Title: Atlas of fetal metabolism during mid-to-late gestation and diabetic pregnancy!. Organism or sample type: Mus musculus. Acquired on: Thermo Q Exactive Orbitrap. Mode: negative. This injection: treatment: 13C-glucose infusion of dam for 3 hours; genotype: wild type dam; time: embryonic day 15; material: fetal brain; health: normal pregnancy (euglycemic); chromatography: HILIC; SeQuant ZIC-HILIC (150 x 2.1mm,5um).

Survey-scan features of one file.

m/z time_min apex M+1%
203.1025 6.26 7.5e4 -
327.1582 6.26 7.3e4 -
185.0054 6.26 7.1e4 -
383.2020 6.26 5.2e4 -
356.1185 6.26 4.9e4 -
294.0868 6.26 4.8e4 -
195.0737 6.26 4.4e4 -
178.1072 6.26 4.1e4 -
225.0368 6.26 3.1e4 -
206.1020 6.26 2.4e4 -
381.2225 6.26 2.3e4 -
309.0453 6.31 2.2e5 11
135.0460 6.31 2.0e5 -
135.0337 6.31 1.8e5 -
326.0716 6.31 1.4e5 -
99.0436 6.31 1.3e5 -
345.1025 6.31 1.2e5 -
135.0327 6.31 8.6e4 -
296.1339 6.31 8.1e4 -
160.0964 6.31 7.4e4 -
135.0352 6.31 6.8e4 -
173.0808 6.31 4.6e4 -
135.0508 6.31 4.4e4 -
259.0425 6.31 3.2e4 -
204.0866 6.31 2.9e4 -
304.1005 6.31 2.3e4 -
138.0181 6.31 2.1e4 -
344.0820 6.31 1.9e4 -
161.0553 6.31 1.6e4 -
144.1015 6.31 1.4e4 -
293.0481 6.36 1.2e5 -
157.0103 6.36 8.0e4 -
234.0608 6.36 7.0e4 -
335.0497 6.36 5.1e4 -
353.0884 6.36 4.5e4 -
197.0209 6.36 4.2e4 -
345.0662 6.36 4.1e4 -
307.0468 6.36 3.5e4 -
267.0243 6.36 3.3e4 -
437.0684 6.36 2.9e4 -
372.1136 6.36 2.5e4 -
299.0609 6.36 2.1e4 -
168.0168 6.36 2.0e4 -
114.9565 6.36 1.5e4 -
77.0130 6.36 1.5e4 -
308.9941 6.42 2.3e5 11
135.0442 6.42 1.9e5 -
142.9157 6.42 7.5e4 -
323.0779 6.42 4.3e4 -
346.1165 6.42 4.2e4 -
331.0522 6.42 3.4e4 -
315.0920 6.42 3.3e4 -
313.0222 6.42 3.2e4 -
455.0787 6.42 2.3e4 -
178.0707 6.42 2.1e4 -
166.0646 6.42 1.6e4 -
80.0103 6.42 1.3e4 -
134.9860 6.47 1.7e5 -
135.0108 6.47 1.6e5 -
80.9153 6.47 1.5e5 -
205.0364 6.47 1.4e5 -
115.0021 6.47 1.3e5 -
78.9173 6.47 1.3e5 -
307.0660 6.47 1.1e5 -
146.0807 6.47 1.1e5 -
182.9873 6.47 9.7e4 -
198.0702 6.47 9.7e4 -
411.0810 6.47 8.8e4 -
140.9177 6.47 7.0e4 -
254.9322 6.47 6.2e4 -
216.9528 6.47 6.0e4 -
252.9345 6.47 5.4e4 -
214.9547 6.47 5.1e4 -
335.0409 6.47 4.3e4 -
309.0622 6.47 3.9e4 -
333.0677 6.47 3.9e4 -
377.0573 6.47 3.7e4 -
386.9714 6.47 2.0e4 -
336.9881 6.47 1.9e4 -
192.9871 6.52 1.0e5 -
164.8346 6.52 1.0e5 -
359.0468 6.52 1.0e5 -
271.9590 6.52 6.9e4 -
269.9610 6.52 6.4e4 -
96.9573 6.52 6.2e4 -
96.9429 6.52 6.0e4 -
282.1186 6.52 5.7e4 -
159.5409 6.52 4.4e4 -
272.0534 6.52 4.0e4 -
298.0226 6.52 3.9e4 -
194.9840 6.52 3.6e4 -
184.8934 6.52 3.2e4 -
224.0117 6.52 3.1e4 -
211.0823 6.52 2.2e4 -
252.0536 6.52 2.1e4 -
128.9789 6.52 2.0e4 -
160.8405 6.58 2.4e5 -
92.9265 6.58 1.4e5 -
94.9235 6.58 1.0e5 -
215.0316 6.58 9.0e4 -
330.9177 6.58 8.7e4 -
312.9072 6.58 8.6e4 -
357.0664 6.58 5.4e4 -
134.8634 6.58 4.0e4 -
170.8319 6.58 3.6e4 -
218.9398 6.58 3.3e4 -
268.9293 6.58 3.1e4 -
314.9043 6.58 3.1e4 -
226.9371 6.58 3.1e4 -
239.1140 6.58 2.9e4 -
74.9604 6.58 2.9e4 -
217.0287 6.58 2.8e4 -
224.9392 6.58 2.8e4 -
168.8348 6.58 2.4e4 -
342.0732 6.58 2.4e4 -
165.0329 6.58 2.2e4 -
188.0665 6.58 1.9e4 -
330.8601 6.58 1.8e4 -
199.8037 6.63 2.0e5 -
252.8831 6.63 1.4e5 -
347.1017 6.63 1.1e5 -
572.0779 6.63 1.0e5 -
214.9953 6.63 7.2e4 -
132.8663 6.63 7.0e4 -
180.9897 6.63 5.9e4 -
304.0149 6.63 5.6e4 -
96.9932 6.63 5.5e4 -
330.0596 6.63 5.1e4 -
196.0636 6.63 5.1e4 -
306.0118 6.63 4.4e4 -
139.9830 6.63 3.0e4 -
216.9922 6.63 2.9e4 -
220.9364 6.63 2.4e4 -
136.8615 6.63 1.9e4 -
299.9916 6.69 2.2e5 -
254.8811 6.69 1.4e5 -
381.0298 6.69 1.4e5 -
325.0934 6.69 1.3e5 -
423.9835 6.69 8.8e4 -
348.0857 6.69 7.4e4 -
226.9040 6.69 6.7e4 -
260.9969 6.69 6.4e4 -
262.9950 6.69 6.4e4 -
183.0305 6.69 6.2e4 -
96.9782 6.69 5.6e4 -
324.0973 6.69 3.0e4 -
337.0402 6.69 2.8e4 -
223.0674 6.74 2.3e5 -
170.9955 6.74 2.2e5 -
248.0530 6.74 1.9e5 28
286.9110 6.74 1.9e5 -
290.0873 6.74 1.7e5 -
294.9923 6.74 1.6e5 -
185.0111 6.74 1.4e5 -
346.0063 6.74 1.4e5 -
326.0635 6.74 1.2e5 -
372.9693 6.74 1.1e5 -
262.0732 6.74 9.8e4 -
288.9080 6.74 9.2e4 -
187.0905 6.74 9.0e4 -
227.0316 6.74 8.3e4 -
225.0642 6.74 8.2e4 -
301.9886 6.74 8.1e4 -
364.9837 6.74 8.0e4 -
220.0571 6.74 7.6e4 -
344.0740 6.74 6.8e4 -
418.1107 6.74 6.7e4 -
227.0847 6.74 6.5e4 -
332.0741 6.74 6.4e4 -
453.1205 6.74 6.2e4 -
227.0071 6.74 6.1e4 -
390.9801 6.74 6.0e4 -
174.0111 6.74 5.8e4 -
232.9234 6.74 5.6e4 -
154.0260 6.74 5.5e4 -
415.9976 6.74 5.1e4 -
320.0100 6.74 5.0e4 -
305.0439 6.74 4.8e4 -
132.0651 6.74 4.8e4 -
363.0214 6.74 4.5e4 -
227.0053 6.74 4.5e4 -
293.9963 6.74 4.4e4 -
434.0596 6.74 4.4e4 -
382.9943 6.74 4.4e4 -
285.0448 6.74 3.8e4 -
358.1245 6.74 3.7e4 -
432.0437 6.74 3.7e4 -
269.0139 6.74 3.6e4 -
379.0146 6.74 3.3e4 -
191.0889 6.74 3.2e4 -
264.0150 6.74 3.2e4 -
221.0512 6.74 3.1e4 -
94.9893 6.74 3.0e4 -
371.9730 6.74 2.7e4 -
287.9105 6.74 2.7e4 -
193.0121 6.79 2.2e5 -
118.0364 6.79 2.0e5 -
87.0072 6.79 1.6e5 -
178.0052 6.79 1.5e5 -
321.0481 6.79 1.5e5 -
